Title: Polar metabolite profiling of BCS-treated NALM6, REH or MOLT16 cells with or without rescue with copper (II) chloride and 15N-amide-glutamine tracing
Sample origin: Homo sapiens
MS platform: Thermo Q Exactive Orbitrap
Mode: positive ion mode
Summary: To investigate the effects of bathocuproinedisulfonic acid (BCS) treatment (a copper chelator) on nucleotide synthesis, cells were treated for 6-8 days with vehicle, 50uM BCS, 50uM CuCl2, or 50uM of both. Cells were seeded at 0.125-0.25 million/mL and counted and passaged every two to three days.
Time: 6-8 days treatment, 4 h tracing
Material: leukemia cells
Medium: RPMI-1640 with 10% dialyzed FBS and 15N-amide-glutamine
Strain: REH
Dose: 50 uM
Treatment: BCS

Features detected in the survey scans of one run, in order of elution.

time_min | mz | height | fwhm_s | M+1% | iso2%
19.06 | 594.803 | 5.8e5 | 22 | - | -
19.06 | 781.298 | 4.6e5 | 14 | - | -
19.06 | 939.747 | 4.6e5 | 22 | - | -
19.06 | 897.753 | 4.5e5 | 17 | - | -
19.06 | 972.716 | 3.8e5 | 19 | - | -
19.06 | 991.255 | 3.7e5 | 7 | 103 | -
19.06 | 655.328 | 3.5e5 | 22 | - | -
19.06 | 824.763 | 3.4e5 | 19 | - | -
19.06 | 75.200 | 3.2e5 | 20 | - | -
19.06 | 613.336 | 2.2e5 | 19 | - | -
19.06 | 957.777 | 2.2e5 | 16 | - | -
19.06 | 484.895 | 2.1e5 | 48 | - | -
19.06 | 163.112 | 1.8e5 | 440 | - | -
19.06 | 169.004 | 1.7e5 | 19 | - | -
19.06 | 250.948 | 1.7e5 | 30 | - | -
19.09 | 128.963 | 5.7e5 | 32 | - | -
19.09 | 771.778 | 4.7e5 | 16 | - | -
19.09 | 393.862 | 4.5e5 | 9 | - | -
19.09 | 488.869 | 4.2e5 | 22 | - | -
19.09 | 855.759 | 3.9e5 | 25 | - | -
19.09 | 823.291 | 3.6e5 | 19 | 140 | -
19.09 | 316.919 | 3.5e5 | 22 | - | -
19.09 | 625.799 | 3.4e5 | 19 | - | -
19.09 | 907.274 | 3.3e5 | 20 | - | -
19.09 | 793.761 | 2.9e5 | 22 | - | -
19.09 | 740.813 | 2.9e5 | 22 | - | -
19.09 | 877.742 | 2.8e5 | 17 | - | -
19.09 | 572.820 | 2.5e5 | 14 | - | -
19.09 | 696.845 | 2.4e5 | 12 | - | -
19.09 | 133.079 | 2.4e5 | 41 | - | -
19.09 | 378.878 | 2.1e5 | 16 | - | -
19.09 | 633.346 | 2.1e5 | 12 | - | -
19.09 | 553.314 | 2.0e5 | 10 | - | -
19.09 | 75.200 | 1.5e5 | 23 | - | -
19.09 | 86.974 | 1.5e5 | 13 | - | -
19.11 | 603.819 | 9.0e5 | 16 | - | -
19.11 | 833.782 | 9.0e5 | 22 | - | -
19.11 | 561.827 | 7.8e5 | 19 | - | -
19.11 | 954.679 | 7.6e5 | 19 | - | -
19.11 | 274.897 | 7.4e5 | 29 | - | -
19.11 | 907.775 | 7.2e5 | 23 | - | -
19.11 | 128.938 | 7.2e5 | 13 | - | -
19.11 | 949.263 | 6.5e5 | 10 | - | -
19.11 | 398.883 | 5.5e5 | 25 | - | -
19.11 | 659.775 | 4.6e5 | 20 | - | -
19.11 | 709.779 | 4.4e5 | 20 | - | -
19.11 | 235.013 | 4.3e5 | 23 | - | -
19.11 | 340.863 | 4.2e5 | 29 | - | -
19.11 | 896.282 | 4.2e5 | 22 | - | -
19.11 | 398.839 | 3.9e5 | 20 | - | -
19.11 | 72.758 | 3.7e5 | 16 | - | -
19.11 | 686.326 | 3.4e5 | 26 | - | -
19.11 | 888.736 | 3.2e5 | 17 | 83 | -
19.11 | 624.327 | 3.2e5 | 16 | - | -
19.11 | 792.289 | 2.8e5 | 19 | - | -
19.11 | 317.915 | 2.3e5 | 26 | - | -
19.11 | 100.752 | 2.0e5 | 22 | - | -
19.11 | 356.912 | 1.9e5 | 22 | - | -
19.11 | 70.315 | 1.8e5 | 26 | - | -
19.14 | 499.827 | 8.4e5 | 22 | - | -
19.14 | 718.798 | 8.1e5 | 13 | - | -
19.14 | 959.752 | 7.9e5 | 19 | - | -
19.14 | 435.854 | 7.5e5 | 20 | - | -
19.14 | 926.783 | 7.2e5 | 20 | - | -
19.14 | 442.900 | 6.8e5 | 26 | - | -
19.14 | 466.855 | 6.4e5 | 20 | - | -
19.14 | 687.797 | 5.3e5 | 23 | - | -
19.14 | 970.741 | 5.1e5 | 16 | - | -
19.14 | 82.026 | 4.8e5 | 25 | - | -
19.14 | 426.867 | 4.7e5 | 23 | - | -
19.14 | 705.833 | 4.4e5 | 20 | - | -
19.14 | 870.696 | 4.4e5 | 23 | - | -
19.14 | 697.317 | 4.3e5 | 23 | - | -
19.14 | 104.008 | 4.0e5 | 33 | - | -
19.14 | 593.806 | 3.9e5 | 22 | - | -
19.14 | 678.765 | 3.0e5 | 23 | - | -
19.14 | 789.815 | 2.9e5 | 20 | - | -
19.14 | 234.077 | 2.7e5 | 47 | - | -
19.14 | 447.347 | 2.7e5 | 13 | - | -
19.14 | 750.296 | 2.5e5 | 19 | - | -
19.14 | 209.973 | 2.4e5 | 33 | - | -
19.14 | 532.834 | 2.3e5 | 28 | - | -
19.14 | 550.871 | 2.3e5 | 28 | - | -
19.14 | 422.884 | 2.0e5 | 12 | - | -
19.16 | 550.839 | 8.2e5 | 25 | - | -
19.16 | 425.867 | 7.9e5 | 28 | - | -
19.16 | 866.753 | 6.8e5 | 23 | - | -
19.16 | 770.307 | 5.5e5 | 22 | 55 | -
19.16 | 813.772 | 4.5e5 | 22 | - | -
19.16 | 728.319 | 4.4e5 | 19 | - | -
19.16 | 169.980 | 4.3e5 | 33 | - | -
19.16 | 234.933 | 4.1e5 | 12 | - | -
19.16 | 477.845 | 4.0e5 | 28 | - | -
19.16 | 843.296 | 3.8e5 | 23 | - | -
19.16 | 666.320 | 3.7e5 | 28 | - | -
19.16 | 801.308 | 3.4e5 | 17 | - | -
19.16 | 695.846 | 3.1e5 | 28 | - | -
19.16 | 980.264 | 2.9e5 | 17 | - | -
19.16 | 700.792 | 2.9e5 | 10 | - | -
19.16 | 311.218 | 2.7e5 | 28 | - | -
19.16 | 717.327 | 2.6e5 | 12 | - | -
19.16 | 865.781 | 2.5e5 | 13 | - | -
19.16 | 845.268 | 2.5e5 | 9 | 95 | -
19.16 | 70.754 | 2.3e5 | 14 | - | -
19.16 | 234.820 | 2.3e5 | 20 | - | -
19.16 | 261.130 | 2.1e5 | 28 | - | -
19.16 | 711.752 | 2.1e5 | 30 | - | -
19.16 | 294.872 | 2.1e5 | 32 | - | -
19.16 | 208.944 | 1.8e5 | 29 | - | -
19.16 | 73.196 | 1.2e5 | 23 | - | -
19.18 | 274.894 | 9.1e5 | 28 | - | -
19.18 | 946.787 | 7.0e5 | 23 | - | -
19.18 | 747.827 | 5.6e5 | 19 | - | -
19.18 | 128.968 | 5.4e5 | 16 | - | -
19.18 | 667.791 | 4.7e5 | 19 | - | -
19.18 | 105.042 | 3.2e5 | 25 | - | -
19.18 | 762.759 | 2.5e5 | 22 | - | -
19.18 | 765.736 | 2.1e5 | 9 | - | -
19.18 | 288.195 | 1.9e5 | 52 | - | -
19.18 | 72.081 | 1.5e5 | 35 | - | -
19.18 | 74.060 | 1.1e5 | 14 | - | -
19.21 | 549.870 | 5.6e5 | 22 | - | -
19.21 | 583.810 | 4.3e5 | 26 | - | -
19.21 | 812.301 | 4.2e5 | 23 | - | -
19.21 | 805.756 | 2.6e5 | 9 | - | -
19.21 | 961.723 | 1.8e5 | 13 | - | -
19.21 | 248.931 | 1.8e5 | 6 | - | -
19.21 | 331.208 | 1.4e5 | 26 | - | -
19.23 | 84.964 | 4.5e5 | 12 | - | -
19.23 | 128.937 | 2.5e5 | 13 | - | -
19.23 | 908.744 | 2.0e5 | 10 | - | -
19.23 | 212.033 | 1.3e5 | 15 | - | -
19.26 | 938.276 | 2.7e5 | 30 | - | -
19.26 | 158.097 | 2.5e5 | 54 | - | -
19.26 | 572.806 | 2.3e5 | 13 | - | -
19.26 | 170.097 | 2.2e5 | 51 | - | -
19.26 | 206.943 | 1.5e5 | 10 | - | -
19.28 | 168.939 | 2.8e5 | 10 | - | -
19.28 | 226.936 | 1.9e5 | 29 | - | -
19.28 | 464.843 | 1.9e5 | 19 | - | -
19.28 | 130.050 | 1.5e5 | 51 | - | -
19.28 | 123.055 | 1.5e5 | 46 | - | -
19.28 | 194.116 | 1.1e5 | 19 | - | -
19.28 | 162.954 | 1.1e5 | 18 | - | -
19.31 | 74.097 | 9.3e5 | 23 | - | -
19.31 | 292.907 | 2.3e5 | 19 | - | -
19.31 | 378.878 | 2.1e5 | 13 | - | -
19.31 | 136.062 | 1.6e5 | 46 | - | -
19.33 | 117.102 | 1.4e5 | 45 | - | -
19.33 | 308.885 | 9.8e4 | 10 | - | -
19.33 | 200.184 | 9.4e4 | 42 | - | -
19.35 | 119.086 | 5.2e5 | 67 | - | -
19.35 | 136.112 | 1.7e5 | 7 | - | -
19.35 | 163.133 | 1.4e5 | 45 | - | -
19.35 | 199.144 | 1.1e5 | 43 | - | -
19.38 | 144.982 | 1.4e5 | 43 | - | -
19.38 | 125.071 | 1.4e5 | 42 | - | -
19.38 | 215.223 | 1.2e5 | 42 | - | -
19.38 | 89.107 | 1.0e5 | 16 | - | -
19.38 | 433.330 | 9.1e4 | 39 | - | -
19.38 | 159.169 | 8.0e4 | 40 | - | -
19.40 | 135.081 | 6.8e5 | 311 | - | -
19.40 | 415.008 | 1.9e5 | 56 | - | -
19.40 | 203.223 | 1.8e5 | 52 | - | -
19.40 | 213.160 | 1.0e5 | 43 | - | -
19.40 | 393.289 | 9.6e4 | 36 | - | -
19.40 | 750.297 | 9.3e4 | 9 | - | -
19.40 | 762.759 | 9.1e4 | 10 | - | -
19.40 | 162.929 | 7.7e4 | 13 | - | -
19.43 | 128.994 | 4.6e5 | 10 | - | -
19.43 | 420.331 | 2.0e5 | 52 | - | -
19.45 | 180.964 | 4.0e5 | 31 | - | -
19.45 | 214.090 | 1.7e5 | 49 | - | -
19.45 | 195.123 | 1.3e5 | 42 | - | -
19.45 | 315.173 | 7.9e4 | 36 | - | -
19.48 | 140.972 | 4.9e5 | 30 | - | -
19.48 | 173.201 | 1.1e5 | 39 | - | -
19.48 | 189.196 | 1.0e5 | 42 | - | -
19.48 | 124.087 | 9.2e4 | 38 | - | -
19.50 | 174.128 | 2.3e5 | 56 | - | -
19.50 | 228.195 | 2.0e5 | 48 | - | -
19.50 | 327.007 | 9.9e4 | 39 | - | -
19.53 | 187.127 | 2.2e5 | 54 | - | -
19.53 | 237.163 | 1.0e5 | 40 | - | -
19.53 | 137.071 | 9.2e4 | 36 | - | -
19.58 | 212.165 | 1.3e5 | 43 | - | -
19.58 | 157.134 | 8.1e4 | 38 | - | -
19.58 | 662.815 | 7.7e4 | 7 | - | -
19.60 | 838.760 | 1.3e5 | 8 | - | -
19.60 | 704.803 | 9.1e4 | 6 | - | -
19.63 | 502.813 | 3.1e5 | 12 | - | -
19.63 | 568.782 | 3.0e5 | 11 | - | -
19.63 | 524.821 | 1.8e5 | 9 | - | -
19.63 | 670.802 | 1.7e5 | 9 | - | -
19.63 | 630.782 | 1.4e5 | 9 | - | -
19.63 | 692.780 | 1.4e5 | 9 | - | -
19.63 | 648.819 | 1.4e5 | 9 | - | -
19.63 | 542.858 | 1.4e5 | 11 | - | -
19.63 | 608.777 | 1.4e5 | 9 | - | -
19.63 | 714.764 | 1.4e5 | 9 | - | -
